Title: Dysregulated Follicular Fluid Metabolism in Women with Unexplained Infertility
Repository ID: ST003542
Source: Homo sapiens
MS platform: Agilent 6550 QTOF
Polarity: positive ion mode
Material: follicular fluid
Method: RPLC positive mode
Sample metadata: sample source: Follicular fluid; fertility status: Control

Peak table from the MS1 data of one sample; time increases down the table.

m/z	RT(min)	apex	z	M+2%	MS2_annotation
177.0297	1.05	6.4e4	-	-
175.0356	1.05	4.7e4	-	-
116.9944	1.05	2.9e4	-	-
132.9720	1.05	2.8e4	-	-
140.0549	1.05	2.1e4	-	-
118.9915	1.05	1.7e4	-	-
176.0361	1.05	1.4e4	-	-
203.0514	1.11	3.0e5	-	-
365.1037	1.11	2.7e5	-	-
127.0235	1.11	1.2e5	1	16
143.0009	1.11	9.1e4	-	-
185.0648	1.11	5.6e4	1	-
129.9930	1.11	4.6e4	1	-
135.0022	1.16	3.3e4	-	-
381.0769	1.16	2.1e4	-	-
131.1172	1.21	3.0e5	-	-
261.0865	1.21	3.8e4	1	-
175.1178	1.21	2.6e4	1	-
283.0681	1.21	1.7e4	-	-
132.0760	1.28	3.6e5	1	-
239.1047	1.28	1.3e5	-	-	C8H19N2O4S+
146.0808	1.28	3.1e4	-	-
282.1181	1.28	1.3e4	-	-
188.0692	1.36	1.7e4	-	-	C11H10NO2+
150.1114	1.36	1.6e4	-	-
114.0660	1.42	1.5e6	1	6
227.1234	1.42	3.1e4	-	-	C8H15N6O2+
136.0473	1.42	1.2e4	-	-
120.0804	1.50	1.5e5	1	-	C8H10N+
153.0647	1.50	1.2e5	1	-
166.0847	1.50	5.8e4	-	-
160.0960	1.50	5.7e4	1	-
166.0713	1.50	3.1e4	-	-
103.0537	1.50	2.1e4	1	-
145.1328	1.50	1.4e4	1	-
121.0392	1.50	1.3e4	-	-
123.0547	1.55	4.9e4	-	-
143.0805	1.55	1.9e4	-	-
159.1481	1.69	1.4e4	1	-
120.0440	1.73	9.5e5	1	-
138.0545	1.73	6.1e5	1	-	C7H8NO2+
162.1119	1.73	3.0e5	1	-
160.0357	1.73	1.5e4	1	-
181.0708	1.78	1.4e5	1	1
130.0854	1.83	5.6e4	1	-
173.0772	1.83	4.2e4	1	-
158.1529	1.91	7.9e4	1	-
169.0958	1.91	5.4e4	1	-
113.1066	1.91	3.6e4	-	-
118.0859	2.00	1.8e6	1	-
258.1685	2.08	1.4e4	1	-
104.1067	2.09	4.7e5	1	-
258.1083	2.09	2.9e4	1	-	C8H21NO6P+
236.1480	2.23	1.6e4	1	-
148.0385	2.23	1.3e4	-	-
254.1596	2.26	1.6e4	1	-
139.0720	2.28	1.9e4	1	-
195.0868	2.35	5.8e5	1	1
187.0931	2.48	4.5e4	1	2
153.0648	2.51	8.9e4	-	-
136.0384	2.51	7.8e4	1	-
154.0490	2.51	5.0e4	1	-
108.0441	2.51	1.4e4	1	-
204.1221	2.83	1.7e5	1	1	C9H18NO4+
201.0720	2.87	2.3e4	1	4
181.0960	2.97	1.2e4	1	22
139.1109	3.01	2.6e5	1	1
197.1247	3.01	6.4e4	1	-
217.1033	3.01	5.2e4	1	2
195.1123	3.12	7.2e4	1	-
293.2417	3.12	2.7e4	1	2
165.0300	3.12	1.4e4	1	-
302.1948	3.21	1.9e5	1	2	C15H28NO5+
117.0574	3.21	1.5e4	-	-
247.1432	3.26	4.2e5	1	-	C14H19N2O2+
144.1011	3.26	4.2e5	1	1
188.0697	3.26	4.1e5	1	1
118.0645	3.26	6.2e4	1	-
144.0796	3.26	5.6e4	1	-
146.0590	3.26	4.6e4	1	-
170.0591	3.26	1.9e4	1	-
143.0722	3.26	1.3e4	-	-
115.0538	3.26	1.3e4	-	-
202.1792	3.41	1.5e6	1	1
102.0909	3.41	3.2e4	1	-
112.0749	3.69	2.6e4	1	-
201.1085	3.74	1.4e4	1	-
217.1035	3.84	2.6e4	1	-
114.0907	3.84	1.5e4	1	-
211.1429	3.93	3.3e4	1	-
215.0878	3.97	3.3e4	1	-
100.0755	4.10	5.0e6	1	-
231.1190	4.10	1.4e5	1	2
257.0886	4.10	2.2e4	1	43
302.1945	4.25	4.6e4	1	-
402.2096	4.25	2.2e4	1	-	C19H32NO8+
360.1995	4.25	1.9e4	1	-	C17H30NO7+
199.1293	4.25	1.4e4	-	-
227.1744	4.34	1.4e5	1	-	C12H23N2O2+
229.1533	4.34	8.5e4	1	-	C11H21N2O3+
111.0437	4.34	8.5e4	-	-
245.0982	4.34	3.2e4	-	-
105.0362	4.34	3.1e4	-	-
249.1557	4.34	1.2e4	1	-
261.1292	4.41	7.8e4	1	-
111.0799	4.41	2.8e4	-	-
215.1243	4.41	1.7e4	1	-
128.1063	4.41	1.2e4	-	-
179.1033	4.49	6.9e4	1	-
346.2205	4.49	3.6e4	-	-	C17H32NO6+
281.1033	4.49	3.5e4	1	25	C14H18ClN2O2+
194.1166	4.49	2.3e4	-	-	C11H16NO2+
245.1344	4.56	1.0e5	1	-
114.0911	4.64	3.3e6	1	-
272.1841	4.64	7.9e4	1	-
259.1139	4.64	4.7e4	1	-
158.1169	4.71	1.7e6	1	-
363.2149	4.71	1.3e5	1	-	C21H31O5+
109.1008	4.71	1.2e5	1	-
232.1529	4.71	5.1e4	1	-
446.2357	4.71	1.2e4	1	-
275.1449	4.78	9.4e4	1	-
224.0829	4.78	1.6e4	-	-
153.0899	4.78	1.3e4	1	-
289.1240	4.85	3.0e4	-	-
185.1278	4.91	1.5e6	1	1	C9H17N2O2+
126.0911	4.91	6.5e5	1	-
125.1066	4.91	1.9e5	-	-
207.1094	4.91	1.1e5	-	-
246.2049	4.91	6.4e4	1	-	C13H28NO3+
143.1173	4.91	6.3e4	-	-	C7H15N2O+
141.0902	4.91	4.6e4	-	-
123.0797	4.91	2.9e4	-	-	C8H11O+
273.1291	4.91	1.8e4	1	-
259.1502	4.91	1.7e4	-	-
102.1271	4.97	1.5e5	1	-
149.0227	4.97	1.3e5	1	1	C8H5O3+
305.1555	4.97	4.2e4	1	-
283.1735	4.97	3.4e4	1	5
177.0533	4.97	3.4e4	1	-
236.1395	4.97	2.8e4	-	-
241.1530	4.97	2.4e4	-	-
245.0772	4.97	1.8e4	1	-
246.1687	4.97	1.8e4	-	-
237.1454	4.97	1.7e4	-	-
195.1365	4.97	1.4e4	1	-
165.0883	4.97	1.3e4	-	-
289.1605	5.04	7.0e4	1	2
267.1785	5.04	2.4e4	-	-
314.1582	5.04	1.6e4	1	-	C15H24NO6+
316.2108	5.12	4.5e5	1	-	C16H30NO5+
361.1989	5.12	5.0e4	1	-
303.1398	5.12	3.9e4	-	-
125.0962	5.12	2.0e4	-	-
416.2258	5.17	1.0e5	1	-	C20H34NO8+
130.1584	5.17	8.4e4	1	-
221.1685	5.17	4.3e4	2	-
319.1709	5.17	3.4e4	1	-
333.1023	5.17	3.2e4	1	5
297.1890	5.17	2.4e4	1	-
441.3291	5.17	1.9e4	-	-
218.2103	5.24	6.4e4	-	-
139.1107	5.24	3.6e4	-	-
121.1008	5.24	2.3e4	-	-
304.2095	5.24	2.2e4	-	-
373.1987	5.24	2.1e4	1	-
149.0952	5.24	1.9e4	-	-
317.1554	5.24	1.9e4	-	-
209.0584	5.24	1.8e4	1	-
123.1160	5.24	1.6e4	1	-
167.1056	5.24	1.5e4	1	-
393.2053	5.24	1.4e4	-	-
260.1838	5.33	4.8e4	-	-
327.1992	5.33	4.2e4	1	-
349.1813	5.33	3.2e4	1	-
195.1001	5.33	3.1e4	1	-	C11H15O3+
167.0691	5.33	2.8e4	1	-
344.2262	5.33	2.0e4	-	-
178.1215	5.33	1.5e4	-	-
432.2365	5.38	1.3e6	1	3	C24H34NO6+
387.1789	5.38	6.8e5	1	3
105.0692	5.38	2.0e5	1	-
404.2044	5.38	8.8e4	1	5	C22H30NO6+
418.2199	5.38	6.9e4	1	-
409.1597	5.38	6.5e4	1	3
333.1861	5.38	3.2e4	1	-
310.1993	5.38	2.3e4	-	-
267.1211	5.38	2.2e4	1	-	C14H19O5+
121.0639	5.38	2.2e4	1	-
458.2320	5.38	1.4e4	1	-
251.1264	5.45	2.0e4	1	-
312.2141	5.45	2.0e4	-	-
347.1655	5.45	1.5e4	-	-
238.0984	5.49	3.5e6	1	31	C13H16ClNO [M+H]+
125.0150	5.49	7.9e5	1	28
207.0559	5.49	2.6e5	1	-	C12H12ClO+
220.0876	5.49	2.1e5	1	28
624.2690	5.49	1.4e5	1	32
179.0611	5.49	9.3e4	1	-	C11H12Cl+
128.0614	5.49	5.2e4	-	-
115.0538	5.49	3.9e4	-	-
165.0093	5.49	3.2e4	-	-
163.0355	5.49	3.0e4	-	-
152.0252	5.49	2.9e4	-	-
153.0686	5.49	2.1e4	-	-
189.0454	5.49	1.9e4	-	-
165.0450	5.49	1.7e4	-	-
129.0678	5.49	1.3e4	-	-
340.2579	5.56	3.0e5	1	-	C18H34N3O3+
485.3560	5.56	1.5e5	1	4	C26H49N2O6+
243.1816	5.56	1.0e5	2	-
521.3320	5.56	6.6e4	1	34
246.2412	5.56	5.9e4	1	-	C14H32NO2+
362.2393	5.56	5.8e4	1	-
385.3146	5.56	2.8e4	-	-
322.2469	5.56	1.8e4	-	-
332.2401	5.56	1.6e4	-	-
325.2194	5.56	1.4e4	1	-
302.1940	5.56	1.3e4	-	-
309.2249	5.56	1.2e4	-	-
286.2154	5.63	1.4e6	1	11
218.1527	5.63	4.3e4	-	-
585.3708	5.69	4.5e4	1	-
225.0898	5.69	4.4e4	1	-
248.2205	5.69	4.0e4	-	-
371.2253	5.69	3.9e4	1	-
293.1895	5.69	3.0e4	-	-
311.1841	5.69	2.8e4	1	-
393.2073	5.69	2.8e4	1	-
181.1211	5.69	1.8e4	1	-
355.2300	5.69	1.7e4	-	-
377.2124	5.69	1.6e4	-	-
356.2398	5.69	1.6e4	1	-
197.0948	5.69	1.3e4	1	-
314.2310	5.75	1.7e5	1	-
376.0988	5.75	1.5e4	-	-
302.2304	5.75	1.4e4	-	-
295.1897	5.75	1.3e4	1	-
359.2018	5.75	1.2e4	-	-
122.0959	5.81	3.3e4	-	-
391.2273	5.81	1.4e4	-	-
158.1531	5.87	5.0e5	1	-	C9H20NO+
294.1585	5.87	7.1e4	1	-	ondansetron, C18H19N3O [M+H]+
613.3475	5.87	4.2e4	1	36
376.2589	5.95	1.0e7	1	4	C21H34N3O3+
421.3154	5.95	3.9e6	1	3
393.2844	5.95	8.2e5	1	3	C21H37N4O3+
751.5086	5.95	5.0e5	1	10
398.2394	5.95	4.3e5	1	3
407.2993	5.95	1.5e5	1	3
773.4895	5.95	1.4e5	1	10
768.5332	5.95	3.3e4	1	12
292.1998	5.95	3.1e4	-	-
582.8549	5.95	1.8e4	2	-
395.2309	5.95	1.6e4	2	-
435.3297	6.01	4.9e4	1	5	C24H43N4O3+
367.2666	6.01	2.3e4	-	-
437.2332	6.01	1.8e4	-	-
389.2483	6.01	1.5e4	-	-
140.1060	6.01	1.4e4	-	-
434.2346	6.01	1.3e4	-	-
279.0918	6.07	1.7e5	1	-
328.2457	6.07	1.8e4	1	-
316.2461	6.12	1.1e5	-	-	C17H34NO4+
347.2191	6.12	3.4e4	1	4	C21H31O4+
330.2163	6.12	3.2e4	-	-
453.3406	6.18	1.5e5	1	4	C24H45N4O4+
475.3220	6.18	8.4e4	-	-
599.3856	6.18	2.8e4	1	-
228.2306	6.18	1.9e4	-	-
300.1971	6.18	1.5e4	2	-
209.1518	6.18	1.5e4	1	-
498.3970	6.18	1.4e4	-	-
331.2251	6.24	4.0e6	1	-	C21H31O3+
353.2063	6.24	8.9e4	1	-
661.4415	6.24	3.5e4	1	16
459.2766	6.24	2.6e4	-	-
410.2172	6.24	2.1e4	1	33
471.3040	6.24	1.6e4	1	-
287.1984	6.24	1.5e4	-	-
333.2377	6.29	2.1e5	1	2
184.1680	6.29	2.5e4	-	-
289.2140	6.35	6.8e4	1	3	C19H29O2+
274.2723	6.41	1.7e5	1	2	C16H36NO2+
437.1901	6.41	6.9e4	1	4
463.3000	6.41	2.0e4	1	-
281.1362	6.41	1.7e4	1	-
135.0795	6.41	1.6e4	1	-
460.2668	6.46	1.7e6	1	4
415.2094	6.46	8.2e5	1	4
119.0849	6.46	2.2e5	1	-
446.2505	6.46	8.0e4	1	-
235.1674	6.46	4.1e4	1	-	C15H23O2+
392.2518	6.46	2.2e4	-	-
486.2626	6.46	2.0e4	1	-
474.2812	6.46	1.8e4	1	-
207.1728	6.46	1.4e4	1	-
358.2567	6.46	1.3e4	1	-
342.2618	6.52	6.2e4	1	-
326.0832	6.52	3.6e4	1	31	C18H14ClFN3+
399.3224	6.52	3.0e4	1	-
520.3288	6.52	1.7e4	1	-
286.1421	6.58	3.4e5	1	2	Piperine, C17H19NO3 [M+H]+
311.1986	6.58	1.1e5	1	-	C21H27O2+
329.2092	6.58	6.1e4	-	-	C21H29O3+
566.4231	6.58	2.7e4	-	-
588.4049	6.58	1.8e4	-	-
387.1889	6.63	5.7e4	1	4
249.1831	6.63	2.4e4	1	-
313.2143	6.69	1.7e5	1	-	C21H29O2+
370.1982	6.69	1.4e4	1	-
295.2034	6.74	4.0e4	1	-
564.3543	6.74	1.4e4	-	-
288.2886	6.79	6.8e5	1	2
360.2877	6.79	1.7e5	1	-
362.3018	6.79	2.7e4	-	-
317.2444	6.84	8.7e5	1	2
376.3010	6.84	2.0e5	1	3
191.1782	6.84	7.6e4	1	-	C14H23+
341.2660	6.84	4.7e4	-	-
135.1160	6.84	4.6e4	1	-
115.0536	6.84	3.9e4	1	-
339.2260	6.84	2.0e4	-	-
209.1885	6.84	1.4e4	1	-
351.2113	6.84	1.2e4	1	-
381.2589	6.89	3.0e5	1	3
404.3347	6.89	2.6e5	1	3
337.2120	6.89	2.6e5	1	-
297.2196	6.89	1.7e5	1	-	C21H29O+
244.2618	6.89	8.9e4	1	-
299.2349	6.89	8.4e4	1	-	C21H31O+
128.0612	6.89	3.3e4	-	-
151.0959	6.89	2.8e4	1	-
281.2243	6.89	2.8e4	1	-
255.2088	6.89	2.4e4	1	-
273.2190	6.89	1.9e4	1	-
253.2130	6.89	1.8e4	1	-
145.1001	6.89	1.8e4	1	-	C11H13+
159.1156	6.89	1.5e4	1	-
390.3183	6.89	1.4e4	1	-
239.1773	6.89	1.4e4	1	-
315.2317	6.96	1.1e7	1	-	C21H31O2+
629.4526	6.96	1.7e5	1	19	C42H61O4+
109.0643	6.96	5.0e4	1	-
368.2769	6.96	4.7e4	1	-
457.2226	6.96	1.8e4	1	11
141.0686	6.96	1.6e4	-	-
131.0843	6.96	1.2e4	1	74
609.2776	7.00	1.4e6	1	7	Reserpine, C33H40N2O9 [M+H]+
344.2768	7.00	3.3e4	1	22
667.2341	7.00	1.5e4	1	38
279.2081	7.04	4.1e4	1	-
398.3380	7.11	1.5e4	-	-
304.2822	7.15	2.1e4	1	-
473.3196	7.15	1.6e4	-	-
607.2600	7.15	1.4e4	1	-
301.1397	7.23	7.3e5	1	2
121.0279	7.23	1.5e5	1	-
579.2887	7.23	9.4e4	1	6
163.0376	7.23	4.6e4	1	-
139.0382	7.23	1.5e4	1	-
149.0227	7.27	1.6e6	1	1	C8H5O3+
279.1577	7.27	5.3e5	1	2
324.2153	7.27	4.6e5	1	2	C18H30NO4+
205.0848	7.27	2.4e5	1	1	C12H13O3+
312.1571	7.27	3.5e4	1	-
412.2866	7.27	2.0e4	-	-
449.3235	7.27	1.4e4	1	-
153.0543	7.32	1.5e4	1	-
471.3042	7.38	2.9e4	1	-
327.2292	7.43	1.3e4	1	-
478.3860	7.48	2.0e5	1	-
345.2396	7.48	2.4e4	1	-
494.3797	7.48	1.3e4	1	-
512.3304	7.54	1.5e4	-	-
358.2917	7.54	1.3e4	1	-
283.2398	7.54	1.2e4	1	-
415.3180	7.59	1.9e5	1	-	C27H43O3+
370.2926	7.59	1.4e5	1	-	C21H40NO4+
455.3099	7.59	1.2e5	1	-
257.1879	7.59	1.7e4	1	-
447.3066	7.64	3.6e4	1	-
429.2965	7.64	3.5e4	1	-	C27H41O4+
394.2900	7.64	2.2e4	-	-
255.0817	7.70	2.8e4	1	-
431.3123	7.75	8.5e4	1	-	C27H43O4+
476.3694	7.75	2.8e4	1	-
445.2915	7.80	3.0e4	1	-
457.3245	7.80	1.4e4	-	-
395.2914	7.92	3.3e4	-	-
379.2973	7.92	1.8e4	-	-
269.1880	7.97	2.3e4	1	-
435.2837	7.97	1.3e4	1	-
396.3061	8.03	2.4e4	-	-
279.2289	8.03	1.9e4	1	-
316.3196	8.09	3.7e5	1	2
271.2038	8.09	1.2e5	1	-	C19H27O+
433.3270	8.09	2.0e4	1	-
272.2562	8.09	2.0e4	1	-
295.2247	8.09	1.5e4	-	-
